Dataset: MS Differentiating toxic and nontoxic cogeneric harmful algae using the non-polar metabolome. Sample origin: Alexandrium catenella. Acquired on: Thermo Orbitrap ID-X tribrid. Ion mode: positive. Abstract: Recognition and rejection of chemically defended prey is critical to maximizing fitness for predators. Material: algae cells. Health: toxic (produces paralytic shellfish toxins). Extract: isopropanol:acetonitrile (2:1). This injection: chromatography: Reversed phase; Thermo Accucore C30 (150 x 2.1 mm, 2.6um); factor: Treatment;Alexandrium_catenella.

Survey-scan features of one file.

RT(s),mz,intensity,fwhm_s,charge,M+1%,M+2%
129,960.532,4.5e5,3,1,49,-
129,642.479,4.3e5,3,-,-,-
130,732.484,4.5e6,4,1,41,13
130,1278.745,1.9e6,3,1,83,42
130,1283.701,1.8e6,3,1,101,38
130,630.379,9.8e5,4,1,50,-
130,675.401,9.6e5,4,-,-,-
130,481.786,8.6e5,3,2,61,-
130,312.363,8.2e5,3,1,19,-
130,480.787,6.7e5,4,2,93,-
130,595.342,4.9e5,2,-,-,-
130,275.258,4.7e5,3,-,-,-
130,690.437,4.4e5,4,1,57,-
130,854.493,4.3e6,3,1,47,11
130,790.589,3.2e6,3,1,51,11
130,487.795,9.7e5,3,2,70,-
130,488.794,8.7e5,3,2,73,-
130,744.505,8.6e5,4,1,48,-
130,352.321,7.4e5,7,-,-,-
130,692.473,7.4e5,3,1,36,-
130,704.452,6.4e5,4,1,48,-
131,637.305,2.3e6,3,1,35,7
131,554.426,6.0e5,3,1,30,-
131,598.453,5.1e5,3,-,-,-
131,792.505,4.3e5,3,1,54,24
131,538.810,4.3e5,3,-,-,-
131,642.458,4.0e5,3,-,-,-
132,656.452,3.3e6,3,1,42,12
132,980.558,1.7e6,5,1,54,16
132,353.389,1.5e6,3,1,23,-
132,962.547,1.0e6,4,1,93,-
132,818.542,9.3e5,9,1,53,-
132,968.555,5.3e5,8,1,54,-
132,609.198,1.4e6,4,1,42,20
132,669.256,1.2e6,4,1,35,12
132,674.463,5.5e5,3,-,-,-
132,918.573,4.8e5,8,1,71,-
133,640.204,1.6e6,3,1,42,11
133,623.178,1.2e6,3,1,35,13
133,311.258,6.1e5,3,-,-,-
133,538.371,5.9e5,3,1,42,-
133,820.557,5.8e5,7,-,-,-
133,584.416,5.6e5,4,1,48,-
133,575.413,4.9e5,3,1,24,-
133,369.384,2.2e6,3,1,24,-
133,904.593,8.6e5,3,1,58,16
133,868.524,5.1e5,10,1,65,-
133,664.418,4.8e5,3,1,44,-
133,565.411,4.0e5,2,2,39,-
134,615.404,8.0e5,6,1,50,-
134,772.521,2.6e6,3,1,52,11
134,430.389,1.7e6,3,1,29,-
134,980.709,7.5e5,3,1,64,-
134,531.387,7.4e5,3,1,27,-
134,554.463,6.6e5,3,1,29,-
134,499.372,5.7e5,3,2,35,-
134,1024.735,5.4e5,3,1,45,-
134,788.567,5.3e5,3,1,59,-
134,519.409,5.3e5,3,-,-,-
134,344.316,5.3e5,3,-,-,-
135,774.552,3.2e6,3,1,50,14
135,1357.801,1.5e6,3,1,81,42
135,510.437,1.4e6,3,1,31,-
135,487.361,1.3e6,3,1,30,-
135,794.503,1.3e6,3,1,39,-
135,1352.846,1.2e6,3,1,80,36
135,936.683,1.2e6,3,1,51,17
135,800.494,1.0e6,2,-,-,-
135,1380.877,5.9e5,2,1,75,-
135,477.358,5.5e5,3,2,47,-
135,607.183,5.3e5,3,1,44,-
135,880.509,5.0e5,2,1,42,-
135,684.267,4.7e5,3,1,48,-
135,882.609,4.4e5,3,1,56,-
135,816.490,2.6e6,6,1,50,13
135,554.176,2.6e6,3,1,36,28
135,466.410,2.4e6,3,1,24,-
135,680.473,2.0e6,3,1,39,8
135,443.334,1.9e6,3,1,26,-
135,582.207,1.6e6,3,1,30,26
135,803.434,1.6e6,3,1,52,-
135,892.657,1.5e6,3,1,57,19
135,898.604,1.3e6,3,1,58,24
135,371.101,1.2e6,3,1,30,15
135,821.445,8.5e5,5,1,69,-
135,508.457,6.7e5,3,-,-,-
135,799.484,6.2e5,6,-,-,-
135,694.489,5.1e5,3,-,-,-
135,455.345,4.4e5,4,-,-,-
135,641.144,4.4e5,3,1,45,48
135,713.480,4.3e5,3,2,77,-
136,421.352,1.2e6,3,1,23,-
136,802.547,1.0e6,7,-,-,-
136,676.500,4.4e5,3,-,-,-
136,896.588,4.2e5,6,-,-,-
136,691.467,4.1e5,4,2,66,-
137,422.384,2.7e6,3,1,23,-
137,848.631,2.4e6,3,1,47,11
137,381.420,1.2e6,3,1,34,-
137,464.431,9.7e5,3,1,28,-
